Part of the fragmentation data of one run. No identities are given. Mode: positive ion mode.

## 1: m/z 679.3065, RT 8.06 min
ms2 <- data.frame(moz = c(105.035, 107.084, 150.879, 166.096, 175.136, 177.113, 243.106, 247.134, 267.876, 283.261, 288.226, 336.860, 337.104, 338.106, 351.220, 363.029, 365.074, 365.136, 365.956, 366.138, 367.138, 396.376, 441.886, 474.036, 512.622, 595.119, 657.632, 676.338),
  h = c(35, 37, 27, 33, 25, 42, 25, 41, 59, 46, 25, 27, 670, 130, 39, 25, 26, 999, 26, 374, 85, 26, 26, 25, 30, 25, 25, 27))

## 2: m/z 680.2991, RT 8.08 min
ms2 <- data.frame(moz = c(117.091, 141.110, 190.895, 233.181, 234.193, 253.207, 261.109, 269.251, 283.260, 301.376, 327.759, 331.173, 337.021, 337.105, 338.107, 339.106, 340.960, 361.229, 365.136, 365.234, 366.137, 367.141, 407.177, 471.365, 522.483, 550.095, 675.429, 677.026),
  h = c(62, 28, 24, 34, 33, 32, 30, 24, 47, 28, 39, 35, 28, 644, 77, 67, 34, 29, 999, 25, 231, 48, 25, 37, 26, 25, 26, 32))

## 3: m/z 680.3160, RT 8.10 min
ms2 <- data.frame(moz = c(105.037, 114.873, 117.089, 137.991, 199.122, 222.150, 227.025, 281.244, 336.335, 337.105, 338.105, 339.112, 363.913, 365.136, 366.140, 367.147, 368.135, 486.779, 527.303, 678.424),
  h = c(23, 22, 21, 22, 28, 25, 20, 27, 36, 311, 124, 47, 21, 999, 331, 40, 47, 24, 27, 23))

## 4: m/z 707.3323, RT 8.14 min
ms2 <- data.frame(moz = c(117.093, 133.081, 178.130, 223.120, 244.171, 269.250, 270.250, 276.149, 282.282, 283.264, 287.174, 299.184, 305.859, 309.685, 311.188, 337.107, 364.884, 365.136, 366.140, 381.011, 390.041, 495.862, 515.828, 539.075, 659.418, 661.901, 705.362, 705.648),
  h = c(50, 66, 60, 72, 85, 60, 72, 79, 60, 60, 66, 69, 76, 91, 60, 139, 85, 999, 593, 95, 60, 88, 63, 66, 60, 60, 60, 60))

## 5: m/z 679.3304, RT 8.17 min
ms2 <- data.frame(moz = c(124.082, 149.131, 150.101, 205.157, 215.141, 231.199, 234.171, 241.206, 248.023, 276.853, 279.161, 281.255, 283.264, 328.929, 337.104, 338.109, 339.106, 364.004, 365.135, 366.139, 367.142, 457.035, 642.429, 660.091, 672.996, 676.600, 677.464, 677.617),
  h = c(26, 26, 26, 26, 33, 33, 25, 29, 31, 25, 25, 33, 66, 26, 606, 142, 72, 31, 999, 227, 60, 28, 26, 30, 26, 45, 34, 28))

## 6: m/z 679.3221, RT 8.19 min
ms2 <- data.frame(moz = c(117.088, 133.088, 146.109, 175.132, 177.092, 229.136, 231.157, 271.133, 272.264, 273.170, 274.226, 296.186, 323.664, 337.103, 337.890, 338.104, 339.109, 365.135, 366.137, 367.142, 377.232, 386.933, 403.071, 452.190, 519.823, 599.503, 672.966, 676.611),
  h = c(48, 24, 34, 27, 38, 24, 31, 26, 27, 28, 27, 24, 31, 681, 28, 136, 24, 999, 258, 78, 27, 27, 29, 31, 26, 29, 27, 44))

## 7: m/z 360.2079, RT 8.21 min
ms2 <- data.frame(moz = c(105.010, 105.033, 106.037, 107.969, 163.076, 164.078, 165.086, 223.091, 256.028, 297.046, 338.128),
  h = c(39, 246, 74, 31, 999, 118, 31, 31, 34, 31, 36))

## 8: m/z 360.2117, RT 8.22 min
ms2 <- data.frame(moz = c(105.033, 106.033, 107.969, 149.054, 162.850, 163.048, 163.075, 164.077, 165.083, 229.163),
  h = c(315, 40, 44, 44, 36, 48, 999, 163, 81, 52))

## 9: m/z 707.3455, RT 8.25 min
ms2 <- data.frame(moz = c(117.089, 133.088, 183.216, 184.073, 222.138, 233.184, 250.232, 259.972, 269.238, 276.156, 281.238, 283.267, 309.860, 318.913, 325.836, 336.265, 363.913, 365.135, 366.141, 367.143, 368.147, 424.374, 450.310, 503.310, 540.423, 586.447, 704.581, 705.382),
  h = c(54, 52, 54, 96, 47, 49, 47, 49, 64, 49, 47, 89, 57, 49, 54, 62, 49, 999, 370, 104, 54, 52, 47, 54, 47, 52, 72, 86))

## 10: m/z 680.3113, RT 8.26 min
ms2 <- data.frame(moz = c(107.084, 107.967, 141.111, 175.134, 241.216, 262.198, 283.267, 291.133, 335.682, 337.103, 338.106, 339.105, 365.135, 366.140, 367.134, 370.256, 376.256, 453.959, 487.358, 510.396, 583.473, 603.449, 671.914, 676.603, 678.487, 678.589),
  h = c(30, 24, 31, 26, 32, 28, 62, 26, 28, 669, 105, 23, 999, 399, 94, 35, 27, 27, 27, 27, 27, 50, 30, 23, 21, 33))

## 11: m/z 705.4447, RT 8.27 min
ms2 <- data.frame(moz = c(105.032, 106.042, 126.032, 139.084, 141.112, 163.075, 177.115, 193.146, 233.168, 269.251, 277.950, 287.132, 309.274, 322.199, 337.112, 365.063, 365.135, 365.797, 366.138, 389.052, 436.311, 519.298, 602.627, 660.163, 663.201, 701.524, 702.598, 703.516),
  h = c(45, 45, 43, 50, 43, 45, 41, 45, 66, 99, 43, 52, 54, 52, 43, 39, 999, 62, 208, 47, 39, 49, 45, 49, 39, 50, 43, 49))

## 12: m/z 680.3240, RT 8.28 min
ms2 <- data.frame(moz = c(262.263, 265.052, 279.221, 281.908, 284.266, 333.173, 336.991, 337.104, 338.107, 339.114, 349.267, 365.078, 365.136, 366.140, 367.142, 367.220, 378.245, 383.141, 400.281, 545.353, 581.443, 598.490, 636.396, 662.398, 674.964),
  h = c(26, 26, 23, 22, 21, 21, 21, 540, 83, 57, 22, 24, 999, 243, 65, 30, 21, 21, 21, 22, 26, 28, 22, 26, 22))

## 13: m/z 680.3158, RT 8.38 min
ms2 <- data.frame(moz = c(283.260, 284.262, 337.104, 338.107, 365.136, 366.138, 367.143, 368.142),
  h = c(28, 20, 507, 62, 999, 281, 57, 22))

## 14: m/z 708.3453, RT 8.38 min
ms2 <- data.frame(moz = c(145.943, 157.124, 159.119, 201.020, 269.246, 306.899, 310.278, 346.789, 365.082, 365.134, 365.187, 366.135, 393.855, 407.325, 449.365, 499.917, 556.718, 601.315, 705.421, 706.607),
  h = c(58, 64, 61, 64, 107, 66, 49, 64, 61, 999, 196, 225, 55, 61, 55, 55, 58, 55, 64, 38))

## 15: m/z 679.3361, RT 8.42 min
ms2 <- data.frame(moz = c(144.075, 201.113, 283.262, 284.260, 337.104, 338.104, 339.112, 365.136, 366.140, 367.140, 675.840, 676.626, 677.445, 677.604),
  h = c(21, 22, 60, 30, 542, 132, 24, 999, 278, 62, 21, 32, 30, 24))

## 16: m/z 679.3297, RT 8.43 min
ms2 <- data.frame(moz = c(135.114, 239.028, 283.171, 283.265, 284.263, 284.287, 337.104, 337.250, 338.106, 339.108, 365.136, 365.257, 366.140, 367.136, 676.606),
  h = c(28, 23, 20, 32, 22, 22, 454, 27, 174, 53, 999, 20, 304, 45, 22))

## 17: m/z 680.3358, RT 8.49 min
ms2 <- data.frame(moz = c(93.070, 130.003, 141.117, 173.150, 177.171, 184.894, 281.242, 284.266, 309.281, 332.397, 336.345, 337.105, 338.109, 339.103, 365.136, 366.138, 367.146, 368.143, 390.096, 434.817, 447.311, 459.014, 498.149, 550.897, 557.360, 590.771, 676.609, 677.605),
  h = c(52, 47, 33, 30, 30, 30, 66, 55, 27, 35, 30, 569, 152, 35, 999, 231, 71, 31, 41, 31, 35, 39, 31, 30, 31, 30, 27, 46))

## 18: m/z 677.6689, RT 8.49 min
ms2 <- data.frame(moz = c(98.073, 107.969, 126.106, 135.119, 141.117, 159.134, 175.131, 226.953, 231.190, 233.080, 233.174, 281.245, 283.262, 284.260, 322.221, 336.816, 337.104, 337.280, 338.108, 339.108, 365.134, 365.238, 366.140, 367.146, 369.774, 674.504, 675.506, 675.610),
  h = c(31, 31, 31, 31, 27, 31, 31, 35, 27, 31, 28, 32, 112, 31, 32, 32, 405, 36, 98, 61, 999, 32, 254, 64, 31, 29, 31, 46))

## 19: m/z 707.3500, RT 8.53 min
ms2 <- data.frame(moz = c(108.097, 119.857, 184.889, 191.181, 233.172, 263.139, 269.245, 271.173, 283.259, 309.276, 310.291, 330.739, 337.106, 340.240, 349.218, 362.912, 364.797, 365.135, 366.138, 367.137, 421.308, 446.130, 507.391, 537.483, 553.860, 563.536, 704.565, 704.633),
  h = c(53, 50, 71, 50, 58, 50, 180, 61, 50, 40, 50, 58, 50, 58, 50, 55, 63, 999, 494, 95, 55, 53, 71, 55, 61, 53, 66, 42))

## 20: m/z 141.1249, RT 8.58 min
ms2 <- data.frame(moz = c(98.074, 98.965, 112.088, 113.094),
  h = c(246, 134, 999, 112))

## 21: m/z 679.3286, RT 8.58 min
ms2 <- data.frame(moz = c(141.111, 283.265, 284.266, 337.105, 338.106, 365.135, 366.138, 367.142, 676.613, 677.604),
  h = c(25, 69, 25, 438, 44, 999, 208, 42, 23, 23))

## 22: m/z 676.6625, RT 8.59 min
ms2 <- data.frame(moz = c(96.926, 105.033, 123.943, 163.076, 184.929, 217.070, 225.094, 231.160, 239.133, 275.710, 276.867, 281.243, 283.262, 284.263, 287.285, 309.281, 336.120, 337.104, 337.169, 338.106, 347.285, 364.854, 365.134, 366.140, 380.301, 629.558, 664.682, 674.606),
  h = c(34, 28, 27, 28, 35, 28, 30, 32, 35, 31, 34, 44, 239, 57, 28, 49, 31, 729, 28, 52, 32, 31, 999, 202, 31, 30, 31, 52))

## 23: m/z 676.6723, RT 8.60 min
ms2 <- data.frame(moz = c(96.092, 105.033, 115.114, 175.134, 216.172, 219.232, 243.098, 262.198, 264.945, 265.130, 283.265, 284.267, 296.268, 337.105, 338.112, 364.213, 365.136, 366.133, 367.141, 367.356, 418.822, 439.215, 474.006, 504.382, 546.352, 648.881, 672.977, 674.587),
  h = c(48, 40, 40, 44, 39, 40, 42, 46, 37, 37, 250, 62, 39, 676, 152, 37, 999, 208, 39, 39, 44, 39, 40, 42, 42, 39, 37, 61))

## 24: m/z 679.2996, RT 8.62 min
ms2 <- data.frame(moz = c(241.216, 255.220, 283.261, 283.319, 284.267, 309.210, 309.278, 311.231, 337.105, 338.108, 339.108, 365.136, 366.140, 367.141, 422.509, 676.608, 677.620),
  h = c(22, 20, 143, 23, 26, 20, 20, 22, 657, 129, 31, 999, 280, 60, 22, 86, 33))

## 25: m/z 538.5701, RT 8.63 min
ms2 <- data.frame(moz = c(114.862, 137.133, 228.889, 232.128, 236.233, 250.252, 252.271, 256.272, 264.268, 265.272, 281.351, 282.281, 284.290, 307.286, 337.099, 354.357, 365.139, 416.048, 490.502, 498.486, 502.497, 503.514, 517.035, 520.413, 520.509, 521.520, 522.505, 536.575),
  h = c(53, 63, 55, 55, 51, 60, 96, 116, 905, 217, 60, 82, 91, 58, 63, 55, 53, 55, 84, 72, 166, 67, 67, 58, 999, 265, 94, 910))

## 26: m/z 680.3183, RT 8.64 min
ms2 <- data.frame(moz = c(241.215, 283.262, 284.271, 337.105, 338.107, 339.108, 365.136, 366.139, 367.144, 676.610, 677.609, 678.577),
  h = c(23, 65, 21, 719, 133, 25, 999, 262, 36, 29, 39, 32))

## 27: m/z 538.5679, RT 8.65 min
ms2 <- data.frame(moz = c(94.072, 95.087, 96.084, 109.090, 116.111, 117.087, 121.099, 133.083, 177.126, 200.198, 219.214, 253.271, 254.243, 256.261, 264.268, 265.270, 282.275, 283.279, 284.296, 285.295, 395.874, 450.361, 502.498, 503.501, 520.506, 521.511, 522.506, 536.578),
  h = c(56, 91, 44, 56, 46, 44, 44, 56, 56, 48, 52, 77, 62, 44, 874, 236, 210, 72, 115, 66, 48, 46, 145, 91, 999, 465, 165, 679))

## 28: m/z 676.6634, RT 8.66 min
ms2 <- data.frame(moz = c(107.965, 112.084, 125.107, 141.116, 149.056, 175.131, 205.112, 221.220, 241.229, 281.250, 283.265, 284.265, 331.227, 337.104, 338.111, 365.135, 366.135, 366.200, 367.142, 408.900, 441.347, 477.380, 595.391, 642.449, 657.520, 673.502, 674.476, 674.604),
  h = c(40, 36, 36, 34, 36, 34, 40, 34, 55, 38, 170, 74, 36, 634, 193, 999, 272, 34, 38, 36, 38, 38, 38, 55, 36, 40, 34, 34))

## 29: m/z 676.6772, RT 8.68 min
ms2 <- data.frame(moz = c(139.081, 141.115, 157.134, 163.074, 167.141, 184.886, 255.233, 269.249, 282.257, 283.262, 284.267, 309.273, 309.308, 311.301, 314.868, 330.247, 337.104, 338.107, 365.067, 365.138, 366.138, 381.248, 388.276, 414.427, 449.370, 452.401, 477.385, 673.510),
  h = c(27, 55, 29, 27, 27, 27, 30, 54, 39, 180, 55, 31, 30, 31, 37, 31, 469, 81, 30, 999, 85, 29, 27, 31, 31, 31, 30, 39))

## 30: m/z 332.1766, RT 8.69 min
ms2 <- data.frame(moz = c(91.108, 97.069, 105.033, 106.038, 107.964, 149.060, 150.066, 209.115, 266.150, 273.151),
  h = c(49, 42, 231, 44, 38, 999, 140, 44, 42, 40))

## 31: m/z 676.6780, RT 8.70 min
ms2 <- data.frame(moz = c(133.090, 141.112, 203.160, 241.217, 243.097, 254.220, 264.266, 265.966, 269.261, 270.986, 281.247, 282.249, 283.262, 284.263, 285.263, 319.290, 330.233, 330.739, 336.276, 337.104, 338.105, 353.216, 365.136, 366.137, 367.137, 370.906, 453.171, 674.466),
  h = c(26, 26, 33, 43, 31, 27, 27, 31, 29, 29, 67, 27, 95, 93, 29, 30, 27, 25, 32, 454, 65, 25, 999, 131, 40, 29, 26, 40))

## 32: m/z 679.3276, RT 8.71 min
ms2 <- data.frame(moz = c(107.969, 133.090, 142.115, 175.131, 215.164, 231.202, 243.100, 255.230, 282.262, 283.261, 284.268, 285.263, 301.217, 327.773, 330.236, 335.169, 337.104, 338.110, 363.659, 365.134, 366.138, 367.135, 405.169, 431.345, 676.610, 677.459, 677.622, 677.725),
  h = c(24, 30, 24, 30, 24, 27, 25, 28, 27, 195, 52, 29, 31, 32, 27, 27, 597, 118, 24, 999, 320, 43, 24, 29, 121, 40, 99, 28))

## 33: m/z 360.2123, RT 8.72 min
ms2 <- data.frame(moz = c(104.947, 105.033, 106.039, 107.033, 126.052, 135.006, 158.961, 163.075, 164.079, 276.030, 287.167, 288.702, 290.916, 314.850, 335.202),
  h = c(24, 329, 33, 30, 24, 23, 23, 999, 114, 26, 25, 32, 28, 22, 31))

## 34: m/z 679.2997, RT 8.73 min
ms2 <- data.frame(moz = c(241.215, 243.099, 267.118, 283.261, 284.270, 309.279, 337.104, 338.108, 365.135, 366.137, 367.142, 676.608, 677.603),
  h = c(24, 30, 20, 134, 46, 34, 469, 112, 999, 166, 25, 69, 42))

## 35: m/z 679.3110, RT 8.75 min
ms2 <- data.frame(moz = c(117.089, 242.230, 273.184, 283.261, 327.752, 329.164, 337.105, 338.107, 339.110, 365.046, 365.135, 366.140, 367.142, 383.137, 424.317, 452.866, 464.346, 500.833, 553.429, 661.549, 676.600, 677.418, 677.612),
  h = c(24, 20, 25, 185, 31, 20, 387, 139, 35, 23, 999, 265, 66, 20, 20, 25, 20, 22, 23, 25, 80, 22, 42))

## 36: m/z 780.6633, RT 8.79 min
ms2 <- data.frame(moz = c(115.113, 118.093, 143.110, 175.130, 175.161, 221.132, 231.201, 233.182, 255.229, 256.231, 283.260, 284.263, 290.164, 296.111, 296.261, 337.107, 365.141, 366.135, 367.140, 391.337, 415.808, 439.823, 659.453, 763.838, 772.081, 778.287, 778.674),
  h = c(292, 160, 160, 146, 175, 146, 299, 197, 146, 146, 999, 460, 146, 146, 160, 248, 197, 248, 146, 153, 219, 153, 146, 168, 197, 160, 941))

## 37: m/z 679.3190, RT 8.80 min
ms2 <- data.frame(moz = c(191.908, 196.134, 226.956, 249.089, 251.041, 283.262, 284.262, 308.274, 310.281, 337.104, 338.110, 339.110, 364.725, 365.135, 366.142, 367.139, 393.216, 458.354, 497.400, 659.610, 663.451, 664.452, 676.605, 677.609),
  h = c(22, 20, 20, 20, 29, 185, 29, 21, 21, 450, 88, 34, 21, 999, 232, 49, 21, 20, 21, 24, 73, 20, 84, 47))

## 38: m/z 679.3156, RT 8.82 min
ms2 <- data.frame(moz = c(105.952, 159.134, 173.155, 241.205, 263.268, 267.154, 269.714, 273.867, 283.262, 284.267, 327.074, 337.105, 338.109, 339.111, 345.206, 365.137, 366.141, 367.146, 383.141, 440.213, 496.259, 607.395, 643.095, 643.468, 663.451, 664.454, 676.605, 677.608),
  h = c(26, 32, 26, 26, 27, 29, 26, 24, 240, 56, 75, 653, 81, 47, 38, 999, 230, 78, 34, 65, 37, 26, 26, 26, 97, 49, 138, 73))

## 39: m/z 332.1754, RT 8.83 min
ms2 <- data.frame(moz = c(100.042, 105.035, 106.033, 133.097, 148.937, 149.060, 150.062, 162.901, 245.132, 250.934, 277.877, 315.126),
  h = c(44, 236, 36, 36, 42, 999, 247, 40, 40, 38, 36, 40))

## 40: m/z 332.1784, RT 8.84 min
ms2 <- data.frame(moz = c(105.032, 113.132, 149.059, 150.064, 184.891, 265.962, 317.165),
  h = c(392, 37, 999, 101, 37, 41, 37))

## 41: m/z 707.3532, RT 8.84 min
ms2 <- data.frame(moz = c(116.085, 123.120, 147.117, 153.007, 155.104, 269.244, 270.119, 283.098, 307.109, 346.337, 359.843, 365.135, 366.138, 367.142, 370.275, 383.138, 384.156, 433.293, 439.206, 440.208, 495.264, 530.815, 546.398, 663.457, 664.475, 705.173, 705.552, 705.603),
  h = c(44, 52, 46, 48, 46, 118, 56, 41, 46, 46, 44, 999, 307, 79, 41, 68, 56, 50, 209, 60, 75, 54, 44, 158, 52, 48, 100, 68))

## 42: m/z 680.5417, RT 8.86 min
ms2 <- data.frame(moz = c(241.223, 283.263, 284.265, 327.077, 337.105, 338.106, 365.135, 366.139, 383.145, 384.145, 439.201, 440.208, 495.267, 496.280, 608.392, 663.452, 664.460, 665.467, 676.597, 677.609, 678.586),
  h = c(25, 37, 21, 41, 638, 119, 999, 200, 92, 28, 80, 35, 33, 24, 27, 205, 98, 23, 25, 44, 24))

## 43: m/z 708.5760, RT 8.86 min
ms2 <- data.frame(moz = c(93.070, 99.084, 200.043, 246.800, 269.248, 277.217, 307.098, 315.175, 327.077, 328.091, 365.136, 366.138, 368.036, 383.139, 384.139, 397.387, 439.202, 440.210, 441.202, 446.882, 495.269, 533.319, 554.871, 607.392, 663.451, 664.448, 665.482, 706.621),
  h = c(44, 38, 38, 45, 164, 37, 37, 40, 98, 40, 999, 302, 37, 120, 51, 38, 94, 124, 77, 40, 145, 40, 40, 75, 197, 89, 37, 71))

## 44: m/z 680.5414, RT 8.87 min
ms2 <- data.frame(moz = c(241.213, 251.048, 261.112, 283.265, 284.264, 295.266, 309.275, 327.078, 328.082, 337.105, 338.105, 339.103, 365.136, 366.140, 367.141, 383.143, 384.146, 439.205, 440.205, 495.263, 496.266, 497.270, 607.392, 662.608, 663.454, 664.458, 665.469, 677.605),
  h = c(21, 35, 24, 31, 26, 21, 21, 82, 34, 585, 171, 26, 999, 219, 50, 171, 63, 141, 30, 41, 43, 23, 49, 22, 539, 202, 77, 46))

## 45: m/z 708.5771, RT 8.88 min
ms2 <- data.frame(moz = c(251.044, 269.251, 285.912, 297.148, 297.275, 305.139, 308.256, 327.081, 337.098, 365.136, 366.138, 367.139, 383.142, 384.147, 439.203, 440.208, 495.263, 495.310, 496.270, 551.324, 607.387, 663.452, 664.457, 665.453, 694.568, 705.564, 706.615, 708.586),
  h = c(53, 134, 40, 40, 50, 39, 58, 100, 47, 999, 271, 63, 184, 44, 195, 105, 121, 37, 61, 58, 45, 342, 157, 94, 40, 40, 118, 65))

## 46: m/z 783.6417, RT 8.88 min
ms2 <- data.frame(moz = c(81.882, 103.106, 115.110, 117.091, 173.153, 192.936, 231.196, 233.173, 241.197, 283.264, 284.267, 305.245, 311.206, 365.135, 365.816, 366.136, 630.660, 758.167, 772.082, 772.578, 778.970, 780.591, 780.661, 780.913, 781.094, 781.595, 781.954, 782.094),
  h = c(70, 60, 98, 103, 80, 60, 88, 158, 68, 63, 80, 70, 95, 163, 68, 80, 58, 60, 98, 100, 60, 999, 166, 141, 989, 625, 60, 141))

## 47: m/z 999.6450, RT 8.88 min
ms2 <- data.frame(moz = c(191.060, 216.927, 231.187, 251.129, 337.104, 338.110, 339.118, 386.929, 486.033, 684.934, 685.430, 686.430, 687.444, 688.452, 880.822, 993.318, 995.807),
  h = c(51, 51, 46, 46, 999, 308, 116, 48, 46, 53, 104, 70, 132, 46, 46, 51, 46))

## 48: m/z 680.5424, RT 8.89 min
ms2 <- data.frame(moz = c(251.048, 281.260, 283.267, 284.265, 307.106, 327.077, 328.083, 337.104, 338.109, 340.117, 363.178, 365.136, 366.139, 367.142, 383.141, 384.145, 439.202, 440.209, 495.268, 496.266, 607.388, 663.455, 664.456, 665.455, 676.608, 677.605, 677.970, 678.983),
  h = c(48, 30, 54, 26, 31, 206, 60, 443, 115, 29, 31, 999, 180, 41, 239, 91, 232, 94, 136, 33, 79, 679, 367, 109, 44, 54, 29, 29))

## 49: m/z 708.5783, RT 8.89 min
ms2 <- data.frame(moz = c(135.084, 137.100, 162.131, 175.136, 231.187, 251.045, 267.225, 269.245, 270.250, 287.241, 307.109, 327.077, 328.082, 363.166, 365.136, 366.137, 383.138, 384.143, 433.322, 439.202, 440.202, 495.268, 496.273, 607.397, 663.454, 664.451, 666.464, 706.615),
  h = c(37, 39, 40, 42, 39, 58, 40, 96, 37, 37, 83, 196, 81, 39, 999, 154, 371, 79, 44, 432, 126, 154, 81, 73, 436, 366, 44, 92))

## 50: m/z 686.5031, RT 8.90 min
ms2 <- data.frame(moz = c(107.965, 133.093, 157.122, 173.161, 214.165, 227.172, 233.167, 261.110, 271.989, 280.884, 281.254, 297.268, 300.059, 330.088, 337.109, 337.875, 386.168, 386.757, 387.230, 441.203, 586.733, 609.421, 619.515, 653.442, 666.460, 682.563, 683.560, 684.013),
  h = c(522, 500, 545, 545, 590, 454, 500, 500, 522, 431, 454, 431, 454, 500, 590, 500, 613, 454, 477, 500, 545, 477, 454, 477, 613, 999, 568, 590))

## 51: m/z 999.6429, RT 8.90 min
ms2 <- data.frame(moz = c(130.084, 173.155, 190.058, 233.017, 260.818, 283.255, 324.233, 337.104, 338.110, 339.110, 356.760, 395.364, 405.858, 495.278, 514.822, 602.823, 613.482, 618.521, 620.495, 685.433, 686.445, 687.443, 828.215, 995.764),
  h = c(34, 34, 39, 37, 37, 36, 36, 999, 280, 87, 37, 34, 37, 36, 36, 34, 39, 34, 41, 253, 119, 61, 34, 71))

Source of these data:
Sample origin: Homo sapiens
MS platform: maXis
Study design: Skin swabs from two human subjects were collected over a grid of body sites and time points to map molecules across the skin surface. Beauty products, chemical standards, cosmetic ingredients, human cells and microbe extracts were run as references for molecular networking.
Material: skin swab
Data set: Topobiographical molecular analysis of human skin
